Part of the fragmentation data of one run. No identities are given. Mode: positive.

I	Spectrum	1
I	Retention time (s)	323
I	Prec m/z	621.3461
#m/z,INTENSITY
223.0540,3
352.3574,7
413.2662,19
415.1767,3
447.3495,10
449.3396,18
478.3882,11
509.1862,9
565.2488,6
621.3431,100

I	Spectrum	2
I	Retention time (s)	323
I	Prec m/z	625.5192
#m/z,INTENSITY
352.3609,4
413.2683,9
415.1809,4
447.3478,4
449.3404,9
478.3882,6
509.1884,10
565.2526,4
621.3443,100
625.5182,30

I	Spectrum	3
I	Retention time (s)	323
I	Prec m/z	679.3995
#m/z,INTENSITY
59.0629,22
339.2926,5
413.2676,8
449.3424,8
453.1246,4
478.3888,6
509.1898,10
565.2483,5
621.3451,100
625.5213,48

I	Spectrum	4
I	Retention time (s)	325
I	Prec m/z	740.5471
#m/z,INTENSITY
184.0732,33
689.5633,57
728.5281,100
740.5520,8

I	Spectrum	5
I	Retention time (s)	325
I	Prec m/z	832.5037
#m/z,INTENSITY
184.0735,6
575.5047,5
601.5151,37
645.4896,75
689.5596,4
728.5263,24
778.5405,100
786.5161,83
832.5036,36

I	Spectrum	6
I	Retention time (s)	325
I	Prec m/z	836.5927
#m/z,INTENSITY
184.0731,8
575.5040,4
601.5200,23
645.4894,50
647.5042,3
651.5316,33
728.5258,17
778.5403,100
786.5110,69
832.5128,40

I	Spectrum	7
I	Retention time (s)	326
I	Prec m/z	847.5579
#m/z,INTENSITY
601.5166,13
645.4893,32
651.5355,57
728.5267,12
770.5153,7
778.5383,100
786.5164,49
832.5093,32
836.5447,54
847.5642,36

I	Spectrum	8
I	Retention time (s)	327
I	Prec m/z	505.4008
#m/z,INTENSITY
59.0620,47
139.1146,7
165.0905,100
193.0891,7
203.1347,7
211.0917,19
211.1037,10
463.3796,80
498.4023,10
498.4204,13

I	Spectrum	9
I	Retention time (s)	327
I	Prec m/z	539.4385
#m/z,INTENSITY
165.0907,100
203.1299,21
211.0932,40
427.3741,19
463.3617,26
463.3890,52
498.3515,25
498.4118,21
505.4134,24
505.4426,29

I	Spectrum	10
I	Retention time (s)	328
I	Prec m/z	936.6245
#m/z,INTENSITY
184.0727,9
717.4865,5
841.4819,4
878.5696,100
900.5547,12
936.6236,32

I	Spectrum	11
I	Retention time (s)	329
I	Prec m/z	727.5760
#m/z,INTENSITY
184.0756,46
727.5857,100

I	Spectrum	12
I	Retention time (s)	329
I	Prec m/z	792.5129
#m/z,INTENSITY
184.0739,42
279.2741,5
310.2836,5
385.2729,62
607.5073,8
651.5433,9
727.5001,10
727.5690,77
774.5704,10
792.5245,100

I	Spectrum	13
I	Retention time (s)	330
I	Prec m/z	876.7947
#m/z,INTENSITY
184.0753,6
385.2764,6
675.5411,55
727.5970,5
792.4948,4
792.5280,10
792.5582,6
854.5654,100
860.5469,43

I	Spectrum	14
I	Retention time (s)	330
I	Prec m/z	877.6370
#m/z,INTENSITY
184.0728,53
385.2718,6
599.4847,3
599.5076,4
675.5336,69
727.5771,4
792.5310,19
854.5765,100
860.5482,55

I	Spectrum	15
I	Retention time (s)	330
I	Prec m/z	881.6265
#m/z,INTENSITY
184.0734,100
185.0765,33
186.0779,18
696.5103,14
878.5751,13
878.7731,8
879.5790,79

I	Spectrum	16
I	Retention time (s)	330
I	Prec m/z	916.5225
#m/z,INTENSITY
184.0736,16
185.0768,6
186.0774,4
857.4597,5
881.5826,100
916.5298,33

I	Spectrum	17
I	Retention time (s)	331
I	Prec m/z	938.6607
#m/z,INTENSITY
184.0732,8
857.4465,5
879.5792,11
880.5795,100
881.5832,18
916.5330,17

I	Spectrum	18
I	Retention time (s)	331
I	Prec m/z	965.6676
#m/z,INTENSITY
184.0733,9
878.5714,44
879.5779,11
880.5802,100
881.5823,4
916.5287,4
938.6302,19

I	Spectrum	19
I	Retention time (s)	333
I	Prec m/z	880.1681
#m/z,INTENSITY
184.0736,100
185.0763,24
186.0777,7
695.5055,20
877.7656,7

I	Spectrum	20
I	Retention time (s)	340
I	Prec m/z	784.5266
#m/z,INTENSITY
184.0733,33
219.1744,37
780.5569,100
784.5366,17

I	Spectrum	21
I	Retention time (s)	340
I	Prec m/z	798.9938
#m/z,INTENSITY
184.0724,8
219.1745,60
599.5101,5
780.5568,100
784.5446,29

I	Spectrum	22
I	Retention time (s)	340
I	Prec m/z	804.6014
#m/z,INTENSITY
184.0731,100
219.1745,79
220.1777,76
221.1808,35
222.1828,7
731.4776,4
780.5596,40
784.5489,13
787.5394,35
801.9834,9

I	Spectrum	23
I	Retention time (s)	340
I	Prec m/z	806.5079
#m/z,INTENSITY
184.0733,43
185.0762,3
219.1755,10
220.1787,11
221.1814,5
804.5587,100

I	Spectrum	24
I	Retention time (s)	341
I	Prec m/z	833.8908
#m/z,INTENSITY
184.0737,9
804.5606,25
806.5577,100
822.4811,67

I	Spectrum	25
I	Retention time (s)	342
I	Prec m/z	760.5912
#m/z,INTENSITY
125.0002,4
184.0734,100
685.5685,4
703.5731,34
760.5807,24

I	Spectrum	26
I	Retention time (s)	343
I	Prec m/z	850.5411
#m/z,INTENSITY
184.0733,15
695.5037,4
792.5569,100

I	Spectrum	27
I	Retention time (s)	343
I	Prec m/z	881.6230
#m/z,INTENSITY
184.0733,100
185.0760,11
695.5043,7
696.5087,16
878.7834,4

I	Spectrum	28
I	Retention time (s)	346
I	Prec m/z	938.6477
#m/z,INTENSITY
184.0735,7
219.1751,31
752.5726,4
753.5739,42
784.5297,11
801.5509,100
880.5837,64

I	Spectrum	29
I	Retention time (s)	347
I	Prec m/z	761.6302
#m/z,INTENSITY
184.0734,28
542.4933,10
666.4849,15
703.5772,100
725.5602,43
761.6253,18

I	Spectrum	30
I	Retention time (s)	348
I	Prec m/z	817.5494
#m/z,INTENSITY
184.0729,9
219.1743,30
577.5192,100
621.4865,65
703.5773,12
704.5785,49
744.4625,7
762.5200,87
762.6194,9
817.5486,59

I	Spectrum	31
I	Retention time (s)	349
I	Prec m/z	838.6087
#m/z,INTENSITY
651.5366,28
652.5399,34
653.5412,100
697.5189,87

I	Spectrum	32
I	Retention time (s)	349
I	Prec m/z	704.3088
#m/z,INTENSITY
125.0002,4
184.0735,100
185.0763,34
651.5381,23
686.5690,9
702.3367,5

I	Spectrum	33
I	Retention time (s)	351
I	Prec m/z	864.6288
#m/z,INTENSITY
184.0742,17
651.5349,4
679.5599,3
806.5732,100

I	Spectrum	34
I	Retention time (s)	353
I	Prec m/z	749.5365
#m/z,INTENSITY
184.0741,45
577.5234,13
730.5942,83
744.5552,100

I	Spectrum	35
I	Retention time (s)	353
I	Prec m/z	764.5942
#m/z,INTENSITY
184.0737,23
577.5184,7
579.5316,3
623.5034,12
706.5384,100
730.5928,18
744.5536,22

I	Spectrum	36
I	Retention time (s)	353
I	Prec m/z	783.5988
#m/z,INTENSITY
184.0742,100
185.0770,8
706.5350,18
764.5394,3
764.5829,4

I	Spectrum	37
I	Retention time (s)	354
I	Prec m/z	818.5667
#m/z,INTENSITY
184.0742,28
219.1734,4
782.5695,39
783.5761,100
818.5660,54

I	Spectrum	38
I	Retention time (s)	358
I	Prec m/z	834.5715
#m/z,INTENSITY
184.0735,19
207.9982,7
649.5163,10
651.5334,4
794.5703,4
832.5862,100

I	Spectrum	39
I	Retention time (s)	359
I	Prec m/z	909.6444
#m/z,INTENSITY
184.0735,19
185.0769,5
649.5189,8
651.5336,4
724.5380,14
808.5754,3
832.5864,21
834.5641,100

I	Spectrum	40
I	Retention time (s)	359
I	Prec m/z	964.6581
#m/z,INTENSITY
184.0729,9
724.5376,9
832.5835,4
834.5568,22
906.5989,43
909.6088,100
964.6492,15

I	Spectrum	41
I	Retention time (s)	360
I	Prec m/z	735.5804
#m/z,INTENSITY
147.1182,6
161.1327,9
175.1474,5
184.0737,91
185.0777,42
186.0782,28
187.0815,4
215.1818,4
243.2124,4
369.3528,100

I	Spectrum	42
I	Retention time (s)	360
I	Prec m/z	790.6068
#m/z,INTENSITY
184.0736,25
369.3503,15
404.3920,5
571.4693,11
605.5396,13
649.5150,18
695.4562,18
732.5569,100
735.5652,93
754.5396,88

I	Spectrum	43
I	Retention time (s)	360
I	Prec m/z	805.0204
#m/z,INTENSITY
603.5366,100
605.5423,5
732.5520,33
734.5624,7
735.5703,16
754.5403,16
775.5573,8
790.5605,9
790.6183,5
792.5749,14

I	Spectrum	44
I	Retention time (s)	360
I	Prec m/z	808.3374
#m/z,INTENSITY
125.0003,5
184.0735,100
185.0759,31
186.0776,14
806.0013,8
806.5767,16

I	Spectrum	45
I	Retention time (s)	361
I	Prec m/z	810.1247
#m/z,INTENSITY
184.0741,62
185.0766,20
186.0782,11
808.5800,100

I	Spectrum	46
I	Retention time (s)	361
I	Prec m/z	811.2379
#m/z,INTENSITY
184.0734,42
185.0761,20
186.0789,14
187.0824,3
808.5778,90
809.5823,100

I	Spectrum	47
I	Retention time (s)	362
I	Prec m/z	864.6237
#m/z,INTENSITY
184.0737,11
645.4910,5
723.5372,42
769.4838,5
806.5718,100
828.5575,16

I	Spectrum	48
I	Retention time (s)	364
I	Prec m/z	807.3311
#m/z,INTENSITY
124.9999,7
184.0730,100
184.8563,4
184.9611,4
185.0752,29
805.0013,17

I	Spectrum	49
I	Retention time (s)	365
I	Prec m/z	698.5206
#m/z,INTENSITY
119.0864,62
547.4056,4
557.4938,4
681.4730,100

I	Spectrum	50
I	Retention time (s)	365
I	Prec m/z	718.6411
#m/z,INTENSITY
125.0006,6
184.0738,100
184.8569,3
184.9622,5
185.0759,35
700.5864,15
716.3103,7

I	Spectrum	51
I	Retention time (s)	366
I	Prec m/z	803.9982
#m/z,INTENSITY
184.0741,4
621.4854,4
623.5056,100
764.5285,59

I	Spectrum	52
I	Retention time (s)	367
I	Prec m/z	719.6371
#m/z,INTENSITY
184.0734,100
185.0765,42
186.0782,19
701.5872,7
717.3054,4

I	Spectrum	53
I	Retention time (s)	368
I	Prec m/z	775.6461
#m/z,INTENSITY
124.9996,4
184.0736,100
717.5871,21
758.5735,96
775.6462,4

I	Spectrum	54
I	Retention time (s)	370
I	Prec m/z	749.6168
#m/z,INTENSITY
184.0741,72
720.5568,100
749.6138,15

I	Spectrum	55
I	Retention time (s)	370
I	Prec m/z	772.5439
#m/z,INTENSITY
184.0736,27
385.2749,30
388.2619,15
631.5148,7
720.5560,100
749.6110,29

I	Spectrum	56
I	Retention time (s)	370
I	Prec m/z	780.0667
#m/z,INTENSITY
184.0750,9
385.2751,44
388.2607,23
597.4815,3
631.5062,12
651.5341,10
720.5527,84
721.4786,6
749.6185,24
772.5287,100

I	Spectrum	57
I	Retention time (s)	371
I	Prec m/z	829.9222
#m/z,INTENSITY
621.4854,18
720.5563,5
745.4776,16
772.5280,7
780.5580,9
804.5531,100

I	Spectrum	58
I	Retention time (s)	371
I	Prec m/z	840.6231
#m/z,INTENSITY
184.0736,13
655.5574,10
699.5358,88
782.5710,100
804.5536,16

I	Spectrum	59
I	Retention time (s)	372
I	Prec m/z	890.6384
#m/z,INTENSITY
184.0732,17
699.5367,35
782.5668,33
832.5873,100
840.5507,32
840.6260,3
855.5673,27
890.6376,30

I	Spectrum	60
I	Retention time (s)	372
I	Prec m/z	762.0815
#m/z,INTENSITY
184.0733,23
185.0762,5
186.0763,3
734.5640,100
756.5508,5

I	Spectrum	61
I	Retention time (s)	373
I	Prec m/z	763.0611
#m/z,INTENSITY
184.0732,23
185.0777,5
186.0787,4
577.5156,4
623.5019,7
734.5603,100
756.5637,6

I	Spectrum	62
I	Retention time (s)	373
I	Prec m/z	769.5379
#m/z,INTENSITY
184.0739,14
600.5068,15
623.5036,13
626.5187,15
628.5182,27
734.5589,100
761.5755,18
762.5943,59
763.5977,15
769.5394,85

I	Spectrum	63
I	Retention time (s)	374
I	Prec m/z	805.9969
#m/z,INTENSITY
184.0740,51
623.5071,4
645.4827,25
743.4665,13
786.5901,100

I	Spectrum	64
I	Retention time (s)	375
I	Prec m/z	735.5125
#m/z,INTENSITY
184.0734,17
185.0741,4
623.5043,100

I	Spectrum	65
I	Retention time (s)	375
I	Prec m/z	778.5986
#m/z,INTENSITY
184.0733,4
579.5373,15
623.5048,100
778.5970,19

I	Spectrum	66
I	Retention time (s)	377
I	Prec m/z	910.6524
#m/z,INTENSITY
184.0732,17
725.5500,8
908.6185,100

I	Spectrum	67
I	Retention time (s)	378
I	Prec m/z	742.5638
#m/z,INTENSITY
184.0741,8
313.2738,4
314.2783,5
575.5060,33
599.5043,10
600.5075,15
601.5104,100
716.5566,32

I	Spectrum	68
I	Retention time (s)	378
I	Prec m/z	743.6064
#m/z,INTENSITY
184.0725,10
313.2738,6
314.2783,9
315.2808,5
599.5018,10
600.5073,22
601.5118,100
602.5130,37
716.5577,5

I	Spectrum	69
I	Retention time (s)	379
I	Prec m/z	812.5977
#m/z,INTENSITY
184.0731,5
341.3052,8
361.2723,4
579.5361,55
627.5346,100
671.5011,7
769.4708,5
796.5778,23

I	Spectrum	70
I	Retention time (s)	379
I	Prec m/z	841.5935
#m/z,INTENSITY
341.3072,4
579.5349,5
627.5378,33
655.5652,10
656.5704,100
671.4949,5
700.5397,44
783.5765,4
796.5797,3
812.5418,39

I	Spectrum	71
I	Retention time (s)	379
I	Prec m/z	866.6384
#m/z,INTENSITY
184.0738,13
725.5515,100
808.5864,63
858.6042,51

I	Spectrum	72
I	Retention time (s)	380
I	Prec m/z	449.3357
#m/z,INTENSITY
59.0630,100
159.1188,4
385.3452,88
396.2723,3
413.2688,73
413.3612,4
413.3851,6
449.3357,14

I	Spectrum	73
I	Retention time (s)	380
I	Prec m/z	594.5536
#m/z,INTENSITY
59.0626,41
159.1163,3
262.2520,4
301.1495,5
385.3479,100
413.2669,73
413.2954,10
413.3845,4
449.3363,34
594.5548,58

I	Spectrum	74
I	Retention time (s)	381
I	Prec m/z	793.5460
#m/z,INTENSITY
184.0736,25
185.0758,4
579.5369,100
608.5630,6
650.5200,9
651.5273,9
652.5321,47
735.5721,5
751.5578,6

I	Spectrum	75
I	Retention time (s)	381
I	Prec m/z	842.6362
#m/z,INTENSITY
184.0732,11
652.5326,3
656.5687,4
657.5737,20
784.5859,100
793.5898,10

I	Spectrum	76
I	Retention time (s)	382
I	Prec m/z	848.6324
#m/z,INTENSITY
184.0736,17
656.5730,4
657.5765,25
784.5888,100
790.5740,18
842.5911,38

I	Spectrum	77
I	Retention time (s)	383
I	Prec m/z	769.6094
#m/z,INTENSITY
184.0739,7
579.5364,12
580.5391,100
626.5227,3
628.5312,13
731.6072,3
752.5545,11

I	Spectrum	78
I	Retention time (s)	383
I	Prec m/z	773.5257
#m/z,INTENSITY
184.0736,19
579.5347,13
580.5400,100
626.5266,3
628.5247,18
752.5579,5
769.5667,26

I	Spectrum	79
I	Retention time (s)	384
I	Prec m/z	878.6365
#m/z,INTENSITY
184.0741,6
655.5690,100
699.5342,3
820.5880,15
840.5790,51

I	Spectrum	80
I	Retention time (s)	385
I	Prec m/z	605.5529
#m/z,INTENSITY
117.0101,28
135.1165,3
265.2600,3
428.2568,4
441.2894,5
459.3204,3
575.2808,8
575.3099,57
588.5114,3
605.5511,100

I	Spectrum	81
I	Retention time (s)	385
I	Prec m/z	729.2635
#m/z,INTENSITY
575.2842,7
575.3079,23
605.3093,100
605.5533,39

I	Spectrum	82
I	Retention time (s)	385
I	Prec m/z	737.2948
#m/z,INTENSITY
125.0003,3
184.0736,100
185.0765,18
186.0779,14
496.3395,3
734.5746,31

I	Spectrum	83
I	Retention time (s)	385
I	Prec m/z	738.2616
#m/z,INTENSITY
184.0736,100
185.0766,44
186.0779,36
187.0806,5
734.5790,12
736.5818,23

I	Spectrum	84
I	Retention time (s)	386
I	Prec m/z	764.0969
#m/z,INTENSITY
184.0734,11
185.0772,5
186.0786,5
579.5333,74
623.5028,45
734.5768,4
736.5757,7
737.5811,100
738.5842,72

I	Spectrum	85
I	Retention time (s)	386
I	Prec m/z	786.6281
#m/z,INTENSITY
184.0732,40
185.0756,6
339.2904,17
625.5208,100
766.5686,53

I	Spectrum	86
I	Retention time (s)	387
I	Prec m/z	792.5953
#m/z,INTENSITY
184.0735,28
607.5574,3
625.5170,4
651.5335,30
734.5701,97
786.5942,19
792.5877,100

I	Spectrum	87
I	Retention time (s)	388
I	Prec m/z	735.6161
#m/z,INTENSITY
86.0972,4
124.9996,11
184.0727,100
184.8557,9
184.9653,5
185.0744,47
479.3333,5
497.3434,8
733.2313,23
733.6165,4

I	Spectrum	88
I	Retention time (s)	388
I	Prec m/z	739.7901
#m/z,INTENSITY
124.9999,6
184.0737,100
185.0763,24
497.3451,3
735.5738,44

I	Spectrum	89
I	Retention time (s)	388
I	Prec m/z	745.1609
#m/z,INTENSITY
184.0738,100
185.0773,22
186.0786,9
187.0799,4
479.3281,3
734.5695,26
735.5740,89
739.5851,92

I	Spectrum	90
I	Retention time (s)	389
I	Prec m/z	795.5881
#m/z,INTENSITY
579.5356,100
637.5205,67
737.5806,5
778.5463,55
795.5959,15

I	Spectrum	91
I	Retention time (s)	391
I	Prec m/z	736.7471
#m/z,INTENSITY
125.0002,5
184.0734,100
185.0760,44
186.0777,26
732.6107,6
734.2318,10

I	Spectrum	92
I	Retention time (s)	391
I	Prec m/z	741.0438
#m/z,INTENSITY
184.0738,68
185.0770,27
186.0778,13
736.5805,100

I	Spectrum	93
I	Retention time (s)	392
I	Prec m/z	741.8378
#m/z,INTENSITY
184.0739,14
185.0787,4
600.5095,11
601.5241,14
736.5778,100

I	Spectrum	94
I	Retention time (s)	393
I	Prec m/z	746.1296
#m/z,INTENSITY
184.0739,100
185.0731,8
551.5115,5
697.4769,5
698.4938,6
703.4587,5
734.5710,27
735.5750,44
736.5836,8
744.2094,5

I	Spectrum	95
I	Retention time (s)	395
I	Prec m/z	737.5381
#m/z,INTENSITY
184.0736,11
203.1803,7
266.2846,15
269.2274,6
279.2690,12
361.2751,100
364.2628,51
583.5059,25
706.5181,5
724.5304,42

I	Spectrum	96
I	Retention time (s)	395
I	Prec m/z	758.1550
#m/z,INTENSITY
184.0736,100
185.0762,4
724.5320,5
737.5815,14

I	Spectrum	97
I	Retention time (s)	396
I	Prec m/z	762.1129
#m/z,INTENSITY
125.0004,5
184.0734,100
185.0764,27
186.0777,5
757.6279,15
758.6270,9

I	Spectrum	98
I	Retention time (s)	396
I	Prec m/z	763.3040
#m/z,INTENSITY
184.0739,100
185.0768,33
186.0782,20
761.1601,5
761.5931,43

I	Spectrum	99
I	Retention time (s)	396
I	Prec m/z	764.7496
#m/z,INTENSITY
184.0737,100
185.0767,45
186.0782,38
187.0808,9
579.5338,44
623.5021,20
761.5920,6
762.1584,4
762.5936,31

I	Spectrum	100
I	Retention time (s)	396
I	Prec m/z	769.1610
#m/z,INTENSITY
184.0733,16
579.5345,10
623.5078,4
626.5176,3
628.5420,12
760.5861,32
761.5908,3
763.5953,32
764.5289,3
764.5972,100

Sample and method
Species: Mus musculus
Material: retinal tissue
Time: 1 year old
Genotype: Abca1/Abcg1 double knockout, rod specific
Title: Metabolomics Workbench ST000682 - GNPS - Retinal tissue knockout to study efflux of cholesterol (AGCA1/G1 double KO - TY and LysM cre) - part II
